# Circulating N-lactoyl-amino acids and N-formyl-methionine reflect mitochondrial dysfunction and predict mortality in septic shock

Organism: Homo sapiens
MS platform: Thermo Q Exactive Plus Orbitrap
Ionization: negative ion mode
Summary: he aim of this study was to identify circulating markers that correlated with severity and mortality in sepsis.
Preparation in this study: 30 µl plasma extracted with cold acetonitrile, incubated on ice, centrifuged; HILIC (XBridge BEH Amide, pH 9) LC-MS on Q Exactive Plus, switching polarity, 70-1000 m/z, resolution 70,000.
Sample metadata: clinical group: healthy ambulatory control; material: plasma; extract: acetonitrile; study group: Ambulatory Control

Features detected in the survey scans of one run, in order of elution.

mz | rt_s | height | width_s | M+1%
176.035 | 155 | 5.0e4 | 26 | -
264.088 | 155 | 4.7e4 | 9 | -
241.217 | 155 | 4.3e4 | 40 | -
307.192 | 155 | 3.9e4 | 7 | -
76.970 | 156 | 6.1e5 | 11 | -
263.150 | 156 | 6.0e5 | 10 | 14
99.007 | 156 | 2.9e5 | 15 | -
179.071 | 156 | 2.8e5 | 10 | -
100.988 | 156 | 2.6e5 | 16 | -
497.276 | 156 | 2.5e5 | 24 | 35
173.957 | 156 | 2.0e5 | 11 | -
180.034 | 156 | 1.4e5 | 12 | -
227.016 | 156 | 1.3e5 | 11 | -
507.223 | 156 | 1.3e5 | 17 | 32
134.973 | 156 | 1.3e5 | 15 | -
87.019 | 156 | 9.0e4 | 15 | -
198.966 | 156 | 8.7e4 | 12 | -
199.007 | 156 | 8.5e4 | 13 | -
188.939 | 156 | 8.5e4 | 16 | -
227.093 | 156 | 8.3e4 | 11 | -
120.017 | 156 | 7.9e4 | 11 | -
166.984 | 156 | 7.8e4 | 16 | -
214.145 | 156 | 7.5e4 | 10 | -
289.617 | 156 | 7.1e4 | 11 | -
186.114 | 156 | 6.9e4 | 13 | -
223.020 | 156 | 6.5e4 | 13 | -
281.176 | 156 | 6.2e4 | 12 | -
246.135 | 156 | 5.9e4 | 7 | -
775.680 | 156 | 5.5e4 | 11 | -
90.028 | 156 | 5.4e4 | 16 | -
135.030 | 156 | 5.3e4 | 19 | -
275.104 | 156 | 5.3e4 | 17 | -
144.067 | 156 | 5.3e4 | 31 | -
96.985 | 156 | 4.7e4 | 6 | -
255.088 | 156 | 4.6e4 | 10 | -
141.056 | 156 | 4.4e4 | 17 | -
140.986 | 156 | 4.0e4 | 11 | -
110.025 | 156 | 3.9e4 | 60 | -
241.120 | 156 | 3.8e4 | 10 | -
113.024 | 157 | 9.9e5 | 11 | 6
192.067 | 157 | 3.3e5 | 15 | 14
147.030 | 157 | 2.8e5 | 16 | -
189.113 | 157 | 1.9e5 | 12 | -
115.944 | 157 | 1.8e5 | 10 | -
204.971 | 157 | 1.6e5 | 15 | -
158.950 | 157 | 1.6e5 | 12 | -
161.056 | 157 | 1.5e5 | 16 | -
122.976 | 157 | 1.2e5 | 27 | -
159.066 | 157 | 1.2e5 | 16 | -
158.046 | 157 | 1.1e5 | 15 | -
246.981 | 157 | 1.0e5 | 16 | -
116.063 | 157 | 8.6e4 | 15 | -
200.986 | 157 | 8.1e4 | 13 | -
156.001 | 157 | 6.4e4 | 23 | -
402.248 | 157 | 5.8e4 | 12 | -
79.957 | 157 | 5.7e4 | 10 | -
251.129 | 157 | 4.9e4 | 12 | -
228.932 | 157 | 4.3e4 | 9 | -
150.092 | 157 | 4.2e4 | 6 | -
149.028 | 159 | 9.5e5 | 10 | 7
118.041 | 159 | 4.6e5 | 13 | 16
131.035 | 159 | 3.7e5 | 16 | -
198.065 | 159 | 2.6e5 | 11 | -
96.009 | 159 | 2.2e5 | 31 | -
570.341 | 159 | 2.1e5 | 31 | -
84.009 | 159 | 1.9e5 | 63 | -
112.004 | 159 | 1.7e5 | 12 | -
428.125 | 159 | 1.6e5 | 10 | -
138.020 | 159 | 1.6e5 | 12 | -
219.050 | 159 | 1.5e5 | 10 | -
283.191 | 159 | 1.3e5 | 15 | -
261.088 | 159 | 1.1e5 | 11 | -
216.033 | 159 | 1.0e5 | 10 | -
89.043 | 159 | 9.3e4 | 16 | -
114.056 | 159 | 8.6e4 | 15 | -
164.978 | 159 | 8.3e4 | 17 | -
425.231 | 159 | 7.9e4 | 10 | -
237.062 | 159 | 7.0e4 | 20 | -
105.019 | 159 | 7.0e4 | 18 | -
220.945 | 159 | 7.0e4 | 13 | -
120.020 | 159 | 6.7e4 | 16 | -
246.153 | 159 | 6.6e4 | 13 | -
185.082 | 159 | 6.0e4 | 16 | -
270.942 | 159 | 5.9e4 | 12 | -
125.899 | 159 | 5.7e4 | 30 | -
121.033 | 159 | 5.7e4 | 6 | -
155.108 | 159 | 5.6e4 | 24 | -
337.093 | 159 | 5.5e4 | 17 | -
259.043 | 159 | 4.7e4 | 18 | -
204.913 | 159 | 4.7e4 | 10 | -
156.998 | 159 | 4.3e4 | 17 | -
260.114 | 159 | 4.2e4 | 20 | -
99.926 | 159 | 4.1e4 | 22 | -
225.113 | 159 | 4.1e4 | 10 | -
209.104 | 159 | 4.1e4 | 7 | -
182.989 | 159 | 4.0e4 | 43 | -
137.036 | 160 | 8.0e5 | 11 | 6
143.035 | 160 | 4.7e5 | 15 | -
114.936 | 160 | 3.2e5 | 47 | -
210.044 | 160 | 2.8e5 | 11 | -
